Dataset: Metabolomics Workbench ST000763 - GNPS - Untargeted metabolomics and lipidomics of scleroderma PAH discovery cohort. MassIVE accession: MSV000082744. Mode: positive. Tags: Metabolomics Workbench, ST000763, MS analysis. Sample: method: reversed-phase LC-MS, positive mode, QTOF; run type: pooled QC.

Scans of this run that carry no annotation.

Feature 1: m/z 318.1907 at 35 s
40-100%: 113.0606. 10-40%: 55.0210; 301.1667; 318.1924. 0-10%: 171.1025.

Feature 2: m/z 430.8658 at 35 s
40-100%: 133.0651; 297.1345; 413.1985. 10-40%: 279.1201; 414.1977; 415.1996. 0-10%: 119.0804; 119.0914; 129.0553; 147.0675; 151.0751; 186.0957.

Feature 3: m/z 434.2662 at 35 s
40-100%: 119.0859; 417.2184. 10-40%: 120.0894; 135.0802; 136.0840. 0-10%: 69.0355; 91.0557; 107.0860; 108.0893; 121.0926; 129.0547; 137.0864; 147.0647; 281.1377; 282.1417; 283.1453; 297.1222; 399.2093; 416.2154.

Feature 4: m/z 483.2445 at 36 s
40-100%: 415.2131; 483.2423. 10-40%: 69.0460; 119.0864; 410.1165; 434.1622; 466.1839. 0-10%: 135.0798; 247.1704; 332.1276; 448.3282; 466.2083.

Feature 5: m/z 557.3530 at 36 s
40-100%: 143.1541. 10-40%: 143.1174; 497.2028. 0-10%: 84.0810; 142.1347; 143.0735; 363.1207; 372.2492; 437.1840; 497.2295; 499.2354; 548.3984; 557.3448.

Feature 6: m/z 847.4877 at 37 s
40-100%: 415.2109; 416.2155; 432.2376; 433.2420. 10-40%: 119.0858; 281.1388. 0-10%: 120.0889; 135.0807; 136.0839; 147.0656; 282.1428; 295.1187; 296.1217; 397.2016; 398.2052.

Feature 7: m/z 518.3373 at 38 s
40-100%: 477.1322; 518.3337. 10-40%: 102.1283. 0-10%: 103.0874; 103.1314; 104.0709; 104.1085; 119.0854; 129.0557; 132.1383; 133.0638; 135.0789; 279.1245; 343.0648; 413.1913; 415.2097; 458.1420.

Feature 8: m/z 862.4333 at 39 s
40-100%: 415.2104; 432.2379. 10-40%: 119.0858; 297.1332; 431.2052; 448.2304; 862.4381. 0-10%: 133.0649; 135.0805; 279.1218; 281.1364; 295.1187; 413.1928; 413.8808; 416.2147; 417.2143; 429.2237; 430.2307; 433.2274; 447.2613; 448.3220; 476.2559.

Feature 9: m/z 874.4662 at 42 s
40-100%: 415.2117; 460.2680. 10-40%: 443.2066. 0-10%: 119.0857; 135.0809; 281.1371; 295.1184; 432.2381; 459.1691; 460.1817.

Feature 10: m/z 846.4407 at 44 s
40-100%: 415.2111. 10-40%: 119.0863; 281.1394; 432.2376; 846.4400. 0-10%: 135.0811; 295.1186; 397.2021; 413.8953.

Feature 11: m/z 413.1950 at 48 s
40-100%: 133.0640; 279.1257; 413.1961. 10-40%: 263.1273; 395.1849; 396.3040. 0-10%: 69.0353; 81.0338; 83.0514; 105.0723; 107.0871; 107.0977; 111.0462; 119.0795; 119.0895; 129.0562; 145.1074; 205.0892; 245.1100; 395.2074.

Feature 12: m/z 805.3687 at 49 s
40-100%: 437.1935. 10-40%: 391.1765; 805.3663. 0-10%: 421.2168; 435.8072.

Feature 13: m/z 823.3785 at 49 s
40-100%: 437.1936; 823.3770. 10-40%: 409.1726. 0-10%: 407.1816; 408.1861; 416.2109; 438.1958; 439.1992; 453.1702.

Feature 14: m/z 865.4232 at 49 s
40-100%: 451.2089. 10-40%: 437.1939; 865.4122. 0-10%: 434.1785; 451.1519; 453.1720.

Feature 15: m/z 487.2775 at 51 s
40-100%: 59.0635; 88.1136; 89.1178. 10-40%: 102.1263; 103.0849; 119.0836; 159.0846; 281.2518; 382.9636; 387.1970; 427.1264; 427.1949; 452.2609; 452.3659; 470.2516. 0-10%: 73.0778; 173.1320; 240.2341.

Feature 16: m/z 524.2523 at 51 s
40-100%: 451.1643. 10-40%: 331.1292; 395.1017; 524.2557. 0-10%: 165.0314; 175.0162; 275.0719; 321.0286; 339.0364; 377.0928; 387.1931; 394.1019; 433.1558; 450.1566; 507.2250.

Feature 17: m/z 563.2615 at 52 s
40-100%: 563.2638. 10-40%: 59.0645; 459.1852; 503.2957. 0-10%: 459.1575; 503.2237.

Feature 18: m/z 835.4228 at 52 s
40-100%: 421.2149; 437.1923. 0-10%: 287.1484; 419.1850; 420.1870; 420.2239; 421.1635; 438.2025; 451.2047.

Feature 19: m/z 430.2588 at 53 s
40-100%: 133.0649; 251.1280; 413.1972; 430.2580. 10-40%: 88.1136; 263.1276; 279.1229. 0-10%: 105.0725; 111.0435; 119.0863; 129.0583; 133.1013; 134.1057; 135.0800; 151.0738; 171.1172; 251.1547; 314.1237; 370.1827; 385.2000; 395.1826; 395.1996.

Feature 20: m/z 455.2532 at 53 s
40-100%: 455.2503. 10-40%: 59.0633. 0-10%: 335.1894; 360.2930; 395.1510; 395.1595; 397.1189; 402.3209; 437.3154.

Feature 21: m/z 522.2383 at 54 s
40-100%: 393.0865; 449.1490. 10-40%: 337.0255; 522.2429. 0-10%: 260.9932; 437.1958; 466.1757; 505.2174.

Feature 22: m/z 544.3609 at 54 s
40-100%: 88.1135; 544.3659. 10-40%: 527.1788. 0-10%: 59.0607; 88.0810; 101.1107; 104.1055; 105.1120; 119.0873; 133.0660; 156.1392; 184.0678; 184.0790; 185.0744; 186.0801; 438.2028; 471.1235; 488.1777; 509.3794; 526.3140; 527.2565; 542.6064.

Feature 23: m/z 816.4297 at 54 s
40-100%: 251.1281; 385.1996; 415.2138. 10-40%: 281.1378; 402.2263; 432.2410; 816.4318. 0-10%: 119.0855; 133.0625; 135.0811; 235.1378; 261.1091; 295.1173; 367.1989; 397.1969; 419.1820; 420.1849; 437.1985; 439.2450; 457.2452; 457.2651; 474.2901.

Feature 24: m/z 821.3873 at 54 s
40-100%: 407.1835; 437.1938; 821.3860. 0-10%: 479.2419.

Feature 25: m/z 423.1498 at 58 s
40-100%: 111.0950; 154.8896; 258.9757; 405.1580; 405.3313; 406.1696. 10-40%: 350.1038.

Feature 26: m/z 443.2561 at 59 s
40-100%: 443.2564. 10-40%: 59.0635; 119.0852; 264.1313; 398.2054. 0-10%: 95.0479; 101.0697; 101.1115; 120.0922; 147.1185; 174.9245; 260.9316; 263.1117; 263.1246; 264.1516; 322.9615; 338.9998; 389.3310; 389.3477; 398.1840; 399.1886; 407.3599.

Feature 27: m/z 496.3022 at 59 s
40-100%: 496.3059. 10-40%: 100.1144; 263.1270; 397.2083. 0-10%: 55.0586; 83.0888; 119.0870; 184.0716; 185.0784; 186.0749; 197.1921; 239.1530; 253.0780; 259.1313; 415.3666; 436.1816; 438.1862; 443.3392; 461.3660; 479.1339; 479.1972; 479.3533.

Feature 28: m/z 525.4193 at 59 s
40-100%: 452.1680. 10-40%: 395.1030; 396.0929; 396.1071; 451.1701; 469.1148; 525.4258. 0-10%: 69.0468; 111.0923; 275.0617; 331.1261; 332.1268; 378.0947; 387.1799; 395.1232; 434.1450; 434.1721; 507.3773; 508.2122; 508.2362; 508.2552; 508.3693.

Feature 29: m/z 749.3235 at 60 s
40-100%: 437.1920. 10-40%: 335.1250; 749.3260. 0-10%: 365.1302; 365.1490; 407.1812; 451.2099; 616.1765.

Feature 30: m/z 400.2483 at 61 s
40-100%: 88.1137; 400.2490. 10-40%: 133.0650; 233.1174. 0-10%: 88.0763; 88.0835; 119.0845; 120.0918; 147.0804; 157.1005; 159.1151; 169.1027; 187.1106; 231.1057; 237.1636; 239.1355; 337.1889; 339.9776; 344.1322; 383.1825.

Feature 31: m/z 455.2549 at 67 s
40-100%: 59.0628; 455.2541. 0-10%: 119.0876; 335.1551; 419.3582; 437.3491; 438.3661.

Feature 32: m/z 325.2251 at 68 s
40-100%: 59.0629; 325.2249. 0-10%: 59.0849; 88.1116; 98.9871; 149.0216; 150.0285; 208.1587; 208.1710; 220.1517; 223.1039; 226.1811; 238.1672; 265.1437; 265.1673; 265.2190; 267.1626; 279.1614; 280.1640; 307.2720; 308.1559; 308.2617.

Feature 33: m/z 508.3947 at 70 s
40-100%: 473.3625; 491.3742. 10-40%: 184.0728; 223.1674; 437.3332; 455.3536. 0-10%: 153.0895; 163.1517; 175.0125; 189.1673; 205.1635; 219.2051; 230.2515; 327.2279; 329.2375; 341.2484; 357.2733; 363.2523; 375.3260; 391.2879; 427.3516; 437.3541.

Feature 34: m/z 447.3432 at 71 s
40-100%: 161.0395; 333.2915; 364.1786; 388.2390; 429.3186; 447.3484. 10-40%: 133.0643; 171.1214; 220.1007; 289.1547; 335.0439; 364.2419; 387.3218; 391.1157; 411.3301; 430.2545. 0-10%: 120.0850; 153.0961; 161.0317; 229.1540; 259.2336; 401.3448.

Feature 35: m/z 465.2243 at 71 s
40-100%: 405.1638; 465.2306. 10-40%: 448.1677. 0-10%: 69.0502; 133.0660; 157.1037; 161.1254; 392.1075; 448.2057.

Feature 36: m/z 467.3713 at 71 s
40-100%: 431.3551; 449.3623; 467.3684. 10-40%: 291.2358; 319.2458; 394.0940; 403.3421; 407.1787; 413.3372; 413.3516; 450.1803. 0-10%: 59.0591; 119.0887; 127.0775; 133.1034; 189.1604; 205.0885; 283.2254; 293.2207; 309.2437; 377.3180; 431.3047.

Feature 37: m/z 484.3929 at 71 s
40-100%: 403.3564; 431.3536; 467.3745; 484.3904. 10-40%: 88.1141; 184.0724; 185.0762; 279.2327; 389.3465; 407.3586; 413.3407; 421.3667; 449.3545; 449.3794. 0-10%: 149.1299; 186.0798; 193.1596; 287.2348; 319.2647; 327.2077; 333.2894; 385.3470.

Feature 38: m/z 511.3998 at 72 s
40-100%: 440.3582; 458.3685; 476.3846; 494.3922. 10-40%: 59.0688; 344.2709; 360.2957; 429.3746; 430.3762; 457.3808; 475.3726; 493.3904. 0-10%: 191.1817; 211.1499; 451.2558; 458.3382.

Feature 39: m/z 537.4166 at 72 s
40-100%: 394.0854; 502.3970; 519.4037; 520.2331; 520.4167. 10-40%: 133.0652; 277.2149; 333.2387; 379.2904; 393.0790; 400.1906; 450.1546; 466.3801; 479.3181; 483.3809; 484.3790; 501.3878; 501.4051; 520.2621. 0-10%: 105.0744; 137.1319; 245.2363.

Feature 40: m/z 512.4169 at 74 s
40-100%: 512.4167. 10-40%: 184.0761; 327.2004; 441.3649; 441.3861; 459.3651; 459.3852; 477.3911; 495.4001. 0-10%: 104.1075; 124.9978; 133.0861; 184.0682; 283.1691; 321.2710; 431.3492; 468.3684; 477.3674; 482.3108; 494.3292; 494.3795; 504.3000.

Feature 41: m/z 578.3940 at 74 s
40-100%: 520.3378. 10-40%: 184.0727; 578.3889. 0-10%: 104.1078; 451.1631; 502.3274; 561.2736.

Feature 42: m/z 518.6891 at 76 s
40-100%: 88.1137; 119.0867; 184.0686; 421.3617; 459.2346; 500.3904; 501.4186. 0-10%: 125.0006.

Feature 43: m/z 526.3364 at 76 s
40-100%: 385.2746. 10-40%: 467.2748; 508.2834. 0-10%: 91.0557; 104.1087; 117.0712; 119.0852; 128.0609; 131.0833; 135.1187; 161.0190; 169.0976; 173.1309; 187.1485; 198.0525; 209.1374; 287.2591; 293.2296; 337.2731; 354.2755; 423.2437; 483.2479.

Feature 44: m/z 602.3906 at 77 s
40-100%: 544.3398. 10-40%: 184.0718; 602.3906. 0-10%: 104.1079; 526.3274; 550.3105.

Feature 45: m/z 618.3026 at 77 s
40-100%: 618.3078. 10-40%: 558.2866. 0-10%: 104.1085; 118.9213; 162.9470; 282.0387; 319.1952; 375.2098; 439.1895; 443.1859; 455.1852; 487.1649; 499.2055; 502.2571; 506.7328; 545.3389; 559.1738; 559.2483.

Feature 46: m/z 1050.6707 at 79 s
40-100%: 520.3394; 542.3214; 1039.6744. 10-40%: 483.2459; 521.3429; 543.3278; 544.3422; 566.3249. 0-10%: 104.1087; 184.0728; 502.3343; 518.3274; 534.3596; 545.3543; 558.2936; 790.9855; 958.5368; 1037.6454; 1038.6432; 1040.6912.

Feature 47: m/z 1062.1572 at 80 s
40-100%: 542.3204; 1062.1515. 10-40%: 483.2488; 543.3245. 0-10%: 104.1081; 484.2516; 518.3214; 520.3409; 521.3471; 544.3344; 566.3234; 1037.6530; 1038.6760; 1039.6647.

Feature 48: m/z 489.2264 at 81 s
40-100%: 489.2277. 10-40%: 59.0633. 0-10%: 119.0830; 223.0556; 249.1065; 271.2079; 281.1386; 319.0517; 369.1689; 375.1115; 392.3568; 413.2160; 416.2234; 418.3783; 428.9799; 431.1756; 433.1160; 436.3877; 454.3847; 472.2770; 472.3456; 472.3748.

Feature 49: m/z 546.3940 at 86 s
40-100%: 184.0734. 10-40%: 104.1077; 528.3443. 0-10%: 86.0971; 124.9996; 166.0631; 258.1106; 363.2919; 469.2704; 529.3727.

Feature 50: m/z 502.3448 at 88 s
40-100%: 502.3500. 10-40%: 443.2719; 485.3480. 0-10%: 86.0949; 104.1091; 119.0849; 131.0084; 133.0845; 161.0156; 165.0886; 177.1146; 189.1719; 203.1857; 247.2062; 269.2315; 291.2276; 313.2722; 359.2114; 361.2736; 399.2535; 484.2782; 485.2826.

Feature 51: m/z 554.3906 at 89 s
40-100%: 496.3397. 10-40%: 184.0736; 554.3937. 0-10%: 104.1075; 478.3302.

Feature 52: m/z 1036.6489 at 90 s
40-100%: 518.3235; 1036.6582. 10-40%: 496.3368. 0-10%: 104.1070; 459.2493; 497.3469; 498.3405; 509.2503; 519.3257; 520.3309; 544.3337; 568.3391; 762.9730; 1013.6396; 1014.6821.

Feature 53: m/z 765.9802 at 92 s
40-100%: 518.3214. 10-40%: 459.2516; 765.9857. 0-10%: 104.1098; 516.6757; 519.3235.

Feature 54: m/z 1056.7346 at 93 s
40-100%: 518.3204; 1056.7416. 0-10%: 459.2481; 496.3380; 1013.6492; 1014.6932.

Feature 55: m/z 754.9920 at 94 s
40-100%: 496.3404; 518.3231. 10-40%: 459.2479; 754.9894. 0-10%: 104.1077; 184.0735; 460.2517; 478.3316; 497.3405; 519.3259.

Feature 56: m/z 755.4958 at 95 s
40-100%: 496.3400; 518.3228; 519.3251. 10-40%: 459.2502; 460.2541; 497.3426; 755.4921. 0-10%: 104.1093; 184.0746; 313.2732; 478.3277; 479.3307; 498.3666; 510.3596; 520.3317; 599.4437.

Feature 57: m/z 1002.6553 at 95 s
40-100%: 991.6730; 1002.6575. 10-40%: 496.3407; 518.3228. 0-10%: 104.1073; 184.0740; 459.2489; 478.3345; 497.3476; 510.3520; 519.3223; 599.4424; 754.9901; 910.5490; 992.6789.

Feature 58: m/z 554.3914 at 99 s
40-100%: 496.3396. 10-40%: 184.0735; 554.3915. 0-10%: 104.1083; 478.3279.

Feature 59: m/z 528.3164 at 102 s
40-100%: 469.2908; 528.3187. 10-40%: 104.1072; 387.2894. 0-10%: 161.0187; 289.2665; 313.2617; 339.2860; 339.3028; 345.2939; 425.2649; 431.1969; 445.2590; 457.2000; 467.8195; 468.1783; 478.3242; 498.7823; 504.3381; 510.3029; 511.3950; 522.3699.

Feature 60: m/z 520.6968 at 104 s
40-100%: 184.0750; 496.3482; 502.3259. 10-40%: 81.0725; 104.1096; 380.2961; 460.2574; 461.2563; 489.7699; 502.3723; 502.3911; 502.4135; 503.2237; 503.2791. 0-10%: 86.0953; 107.0915; 119.0811; 124.9939; 466.3963; 484.3935; 503.3883; 504.3356.
